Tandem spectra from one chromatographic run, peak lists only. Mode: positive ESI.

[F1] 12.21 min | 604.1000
DOMINANT	585.3333 586.2227
MAJOR	559.2735 560.3801 587.2314
MINOR	522.8177 567.2006 569.1996 573.2950 594.6783

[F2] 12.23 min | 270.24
DOMINANT	252.1494
MINOR	133.1246 140.0828 224.1775 225.0021 226.0486 234.1694 242.2338 253.1190
TRACE	221.2723

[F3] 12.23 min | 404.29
DOMINANT	290.2600 361.2515 386.1454
MAJOR	344.2284 387.1819
MINOR	358.2340 359.2241 360.1531 368.0060 374.1809

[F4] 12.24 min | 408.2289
DOMINANT	390.1559
MAJOR	372.2935
MINOR	216.1605 308.2237 342.2995 362.1712 364.1762 373.1508 378.1109 391.1284

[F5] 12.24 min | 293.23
DOMINANT	275.0997
MINOR	233.0642 237.1078 247.1954 249.0082 257.1003 262.9370 265.1046 276.1101

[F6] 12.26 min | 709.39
DOMINANT	691.1806
MAJOR	691.9368
MINOR	664.1266 665.0845 665.9238 673.0140 677.1118 679.2020 694.6456 699.7482

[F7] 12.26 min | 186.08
DOMINANT	167.9346
MAJOR	125.9197 143.9827
MINOR	126.9871 138.0385 140.0633 157.9539 169.0714
TRACE	130.0423 142.0050

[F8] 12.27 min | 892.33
DOMINANT	862.3244 873.6238
MAJOR	847.4074 855.5044 874.4044
MINOR	652.8687 708.5358 851.5254 856.4803 877.9977

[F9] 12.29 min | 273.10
DOMINANT	243.0854
MINOR	212.1962 213.1552 254.1584 255.0606

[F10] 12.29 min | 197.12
DOMINANT	154.9553
MAJOR	178.9765
MINOR	82.9257 108.8904 110.9517 125.0034 127.0470 138.9846 152.9659 168.9744

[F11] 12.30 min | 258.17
DOMINANT	240.0208
MAJOR	241.0306
MINOR	146.9772 157.9983 164.9771 212.0982 214.1523 216.0516 227.9837 229.9712

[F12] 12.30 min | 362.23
DOMINANT	344.1886
MAJOR	318.2760 345.1594
MINOR	140.0604 302.2240 316.2155
TRACE	343.2331

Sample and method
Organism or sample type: Ircinia campana
Instrument: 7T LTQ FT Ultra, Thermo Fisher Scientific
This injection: material: seawater dissolved organic matter extract; method: reverse phase LC, positive ESI, FT-ICR; treatment: inhalant reef water; setting: near-shore hard bottom reef
Dataset: MetaboLights MTBLS281 - GNPS Sponge exhalent seawater contains a unique chemical profile of dissolved organic matter
MassIVE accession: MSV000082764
